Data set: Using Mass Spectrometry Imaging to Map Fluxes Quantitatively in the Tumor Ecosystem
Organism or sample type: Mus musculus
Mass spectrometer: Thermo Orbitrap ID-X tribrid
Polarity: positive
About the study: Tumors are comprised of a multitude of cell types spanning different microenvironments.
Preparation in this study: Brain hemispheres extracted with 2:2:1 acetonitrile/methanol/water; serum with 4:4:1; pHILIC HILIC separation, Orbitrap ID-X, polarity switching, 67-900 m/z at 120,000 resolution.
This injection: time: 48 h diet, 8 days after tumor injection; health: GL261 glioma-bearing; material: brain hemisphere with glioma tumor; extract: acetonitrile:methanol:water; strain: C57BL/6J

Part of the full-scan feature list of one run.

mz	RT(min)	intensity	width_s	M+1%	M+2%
551.885	14.99	1.6e3	81	-	-
336.897	14.99	1.4e3	16	-	-
146.980	15.02	7.3e4	8	5	-
74.096	15.02	7.2e4	8	-	-
122.095	15.02	1.7e4	26	-	-
146.978	15.02	1.4e4	8	-	-
190.107	15.02	9.1e3	14	-	-
220.932	15.02	6.3e3	10	-	-
113.071	15.02	5.1e3	10	-	-
105.055	15.02	3.8e3	38	-	-
172.116	15.02	3.8e3	32	-	-
124.039	15.02	3.5e3	61	-	-
126.066	15.02	2.4e3	24	-	-
107.950	15.02	2.2e3	55	-	-
590.801	15.02	1.5e3	30	-	-
212.092	15.05	5.2e4	20	-	-
74.096	15.05	2.3e4	8	12	-
131.118	15.05	9.0e3	8	-	-
374.910	15.05	4.1e3	12	-	-
129.102	15.05	2.2e3	105	-	-
146.137	15.05	1.6e3	18	-	-
332.185	15.05	1.5e3	10	-	-
352.928	15.08	1.8e4	12	-	-
173.477	15.08	1.1e4	55	-	-
103.956	15.08	9.9e3	20	-	-
277.972	15.08	6.5e3	47	-	-
143.040	15.08	4.7e3	22	-	-
222.029	15.08	2.9e3	55	-	-
322.186	15.08	2.2e3	42	-	-
214.088	15.08	1.5e3	22	-	-
134.071	15.08	1.5e3	48	-	-
189.087	15.08	1.4e3	32	-	-
141.051	15.12	1.1e4	22	-	-
161.050	15.12	7.6e3	20	-	-
95.060	15.12	6.5e3	28	-	-
572.850	15.12	5.2e3	53	-	-
125.071	15.12	4.9e3	12	-	-
103.075	15.12	4.8e3	8	-	-
105.954	15.12	4.7e3	26	-	-
728.808	15.12	4.3e3	57	-	-
118.086	15.12	3.4e3	28	-	-
110.060	15.12	3.3e3	18	-	-
151.096	15.12	2.9e3	12	-	-
90.055	15.12	2.7e3	30	-	-
104.107	15.12	2.4e3	20	-	-
120.056	15.12	2.2e3	43	-	-
397.993	15.12	1.5e3	26	-	-
112.039	15.12	1.5e3	16	-	-
74.096	15.15	7.5e4	12	4	-
81.045	15.15	1.2e4	8	-	-
112.051	15.15	9.1e3	16	-	-
114.091	15.15	8.7e3	16	-	-
88.076	15.15	7.1e3	32	-	-
130.966	15.15	6.7e3	12	-	-
123.040	15.15	5.5e3	37	-	-
99.055	15.15	5.0e3	37	-	-
170.118	15.15	5.0e3	26	-	-
113.107	15.15	4.9e3	18	-	-
113.071	15.15	4.4e3	8	-	-
144.065	15.15	3.7e3	12	-	-
150.077	15.15	2.5e3	36	-	-
105.045	15.15	2.5e3	28	-	-
75.055	15.15	2.5e3	93	-	-
214.144	15.15	2.0e3	32	-	-
174.077	15.15	1.6e3	24	-	-
280.154	15.15	1.5e3	24	-	-
121.966	15.18	6.6e4	41	-	-
212.092	15.18	4.6e4	14	-	-
177.975	15.18	1.2e4	26	-	-
158.154	15.18	7.6e3	43	-	-
86.060	15.18	7.6e3	37	-	-
83.060	15.18	6.5e3	18	-	-
123.080	15.18	6.0e3	39	-	-
206.154	15.18	4.5e3	51	-	-
97.991	15.18	4.0e3	16	-	-
111.092	15.18	3.9e3	45	-	-
137.046	15.18	3.7e3	57	-	-
132.065	15.18	3.1e3	26	-	-
154.086	15.18	3.1e3	55	-	-
636.801	15.18	2.1e3	14	-	-
252.137	15.18	1.7e3	24	-	-
153.091	15.18	1.7e3	63	-	-
160.097	15.18	1.7e3	18	-	-
70.065	15.18	1.6e3	41	-	-
516.833	15.18	1.6e3	37	-	-
113.060	15.18	1.5e3	16	-	-
134.081	15.18	1.4e3	18	-	-
130.159	15.22	1.3e4	49	-	-
100.076	15.22	1.0e4	55	-	-
131.118	15.22	1.0e4	26	-	-
157.028	15.22	7.8e3	28	-	-
96.044	15.22	4.5e3	12	-	-
116.002	15.22	4.1e3	14	-	-
147.113	15.22	4.0e3	37	-	-
115.087	15.22	3.7e3	16	-	-
199.180	15.22	3.3e3	14	-	-
91.054	15.22	3.3e3	16	-	-
100.024	15.22	3.2e3	10	-	-
93.045	15.22	2.8e3	75	-	-
144.102	15.22	2.6e3	24	-	-
169.086	15.22	2.1e3	73	-	-
189.123	15.22	2.1e3	33	-	-
294.155	15.22	1.6e3	35	-	-
197.117	15.22	1.6e3	10	-	-
126.055	15.25	5.6e3	35	-	-
144.979	15.25	5.3e3	45	-	-
97.005	15.25	1.4e3	47	-	-
120.024	15.28	6.4e3	22	-	-
132.102	15.28	5.0e3	30	-	-
116.071	15.28	5.0e3	10	-	-
173.081	15.28	5.0e3	22	-	-
128.953	15.28	4.4e3	8	-	-
84.044	15.28	4.4e3	10	-	-
111.092	15.28	3.7e3	14	-	-
86.096	15.28	3.3e3	20	-	-
258.932	15.28	1.8e3	35	-	-
277.986	15.28	1.7e3	16	-	-
74.096	15.31	7.2e4	24	-	-
138.091	15.31	2.1e4	197	-	-
86.060	15.31	7.2e3	41	-	-
195.123	15.31	7.1e3	125	-	-
163.133	15.31	4.8e3	32	-	-
111.055	15.31	4.7e3	20	-	-
110.071	15.31	3.2e3	24	-	-
792.745	15.31	2.2e3	28	-	-
153.066	15.31	1.5e3	30	-	-
213.092	15.31	1.4e3	33	-	-
114.091	15.35	8.3e3	22	-	-
152.082	15.35	3.4e3	32	-	-
134.012	15.35	2.8e3	14	-	-
770.778	15.35	2.6e3	69	-	-
175.039	15.35	1.8e3	39	-	-
575.827	15.35	1.6e3	12	-	-
134.071	15.35	1.5e3	24	-	-
139.075	15.35	1.4e3	16	-	-
115.123	15.35	1.4e3	35	-	-
212.092	15.38	5.4e4	32	-	-
74.096	15.38	2.6e4	12	-	-
352.929	15.38	2.1e4	36	-	-
121.965	15.38	1.4e4	39	-	-
116.002	15.38	4.9e3	14	-	-
236.934	15.38	4.8e3	35	-	-
203.183	15.38	3.7e3	32	-	-
182.077	15.38	3.4e3	47	-	-
98.985	15.38	2.7e3	16	-	-
161.096	15.38	2.3e3	49	-	-
814.742	15.38	2.0e3	28	-	-
257.973	15.38	1.9e3	14	-	-
150.091	15.38	1.7e3	35	-	-
136.022	15.38	1.4e3	26	-	-
145.985	15.41	6.2e3	12	-	-
95.060	15.41	5.5e3	26	-	-
163.133	15.41	4.4e3	20	-	-
154.123	15.41	3.6e3	45	-	-
137.050	15.41	3.4e3	39	-	-
115.087	15.41	3.2e3	8	-	-
97.040	15.41	1.6e3	30	-	-
434.871	15.41	1.6e3	26	-	-
101.071	15.41	1.5e3	53	-	-
550.881	15.45	2.8e4	117	-	-
528.899	15.45	2.6e4	115	-	-
226.180	15.45	6.1e3	133	-	-
139.018	15.45	4.4e3	30	-	-
96.044	15.45	4.1e3	34	-	-
86.096	15.45	3.5e3	12	-	-
109.076	15.45	3.4e3	73	-	-
238.935	15.45	2.8e3	26	-	-
109.101	15.45	2.0e3	30	-	-
375.920	15.45	1.6e3	79	-	-
179.107	15.45	1.5e3	33	-	-
283.175	15.45	1.5e3	20	-	-
167.106	15.45	1.5e3	28	-	-
410.041	15.45	1.5e3	20	-	-
252.137	15.45	1.4e3	18	-	-
221.017	15.45	1.4e3	20	-	-
417.873	15.45	1.3e3	22	-	-
81.045	15.48	1.3e4	33	-	-
141.051	15.48	9.8e3	10	-	-
191.091	15.48	8.2e3	43	-	-
130.967	15.48	8.2e3	34	-	-
120.024	15.48	6.1e3	14	-	-
88.076	15.48	6.1e3	32	-	-
354.940	15.48	5.0e3	117	-	-
102.055	15.48	4.2e3	16	-	-
111.055	15.48	4.1e3	12	-	-
151.096	15.48	3.7e3	20	-	-
75.100	15.48	3.3e3	26	-	-
168.066	15.48	2.4e3	26	-	-
880.826	15.48	1.9e3	28	-	-
252.109	15.48	1.6e3	28	-	-
259.117	15.48	1.6e3	105	-	-
277.180	15.48	1.5e3	24	-	-
411.918	15.51	7.8e3	119	-	-
80.049	15.51	5.9e3	24	-	-
89.060	15.51	5.4e3	28	-	-
147.113	15.51	3.7e3	20	-	-
151.061	15.51	2.8e3	49	-	-
456.909	15.51	2.4e3	67	-	-
290.269	15.51	2.2e3	45	-	-
552.845	15.54	1.6e4	111	-	-
91.029	15.54	9.4e3	47	-	-
198.001	15.54	3.0e3	14	-	-
566.846	15.54	2.9e3	67	-	-
427.378	15.54	2.2e3	47	-	-
588.838	15.54	2.1e3	24	-	-
792.761	15.54	1.9e3	24	-	-
167.081	15.54	1.9e3	37	-	-
228.196	15.54	1.4e3	20	-	-
552.857	15.58	1.2e4	117	-	-
704.863	15.58	7.2e3	109	-	-
159.062	15.58	6.4e3	51	-	-
157.028	15.58	6.3e3	20	-	-
139.018	15.58	5.0e3	8	-	-
105.055	15.58	3.5e3	34	-	-
122.060	15.58	1.3e3	16	-	-
173.081	15.61	4.3e3	16	-	-
134.012	15.61	3.8e3	20	-	-
97.065	15.61	2.1e3	53	-	-
118.035	15.61	1.4e3	34	-	-
85.076	15.61	1.4e3	12	-	-
155.107	15.61	1.3e3	26	-	-
123.055	15.64	4.9e4	34	-	-
550.868	15.64	6.9e3	119	-	-
588.827	15.64	2.8e3	32	-	-
253.977	15.64	1.8e3	61	-	-
276.989	15.64	1.7e3	18	-	-
215.094	15.64	1.7e3	20	-	-
143.082	15.64	1.6e3	22	-	-
792.745	15.64	1.6e3	14	-	-
202.967	15.64	1.4e3	10	-	-
194.982	15.64	1.3e3	20	-	-
103.075	15.68	4.6e3	16	-	-
123.080	15.68	4.4e3	12	-	-
196.080	15.68	1.6e3	49	-	-
112.051	15.71	9.1e3	22	-	-
141.051	15.71	8.7e3	12	-	-
120.024	15.71	6.4e3	10	-	-
84.044	15.71	5.6e3	28	-	-
116.002	15.71	5.1e3	22	-	-
143.040	15.71	3.6e3	28	-	-
114.055	15.71	2.8e3	20	-	-
612.824	15.71	2.5e3	115	-	-
460.849	15.71	1.7e3	18	-	-
421.951	15.71	1.4e3	20	-	-
161.050	15.74	8.0e3	26	-	-
86.096	15.74	3.3e3	18	-	-
614.807	15.74	2.6e3	89	-	-
105.033	15.74	2.1e3	20	-	-
105.070	15.74	1.9e3	8	-	-
143.048	15.74	1.9e3	133	-	-
149.071	15.74	1.3e3	12	-	-
140.082	15.77	1.5e3	26	-	-
178.975	15.81	9.4e3	10	-	-
99.055	15.81	3.6e3	10	-	-
93.040	15.81	2.3e3	77	-	-
147.113	15.84	3.3e3	8	-	-
132.965	15.84	3.1e3	8	-	-
130.966	15.91	7.6e3	12	-	-
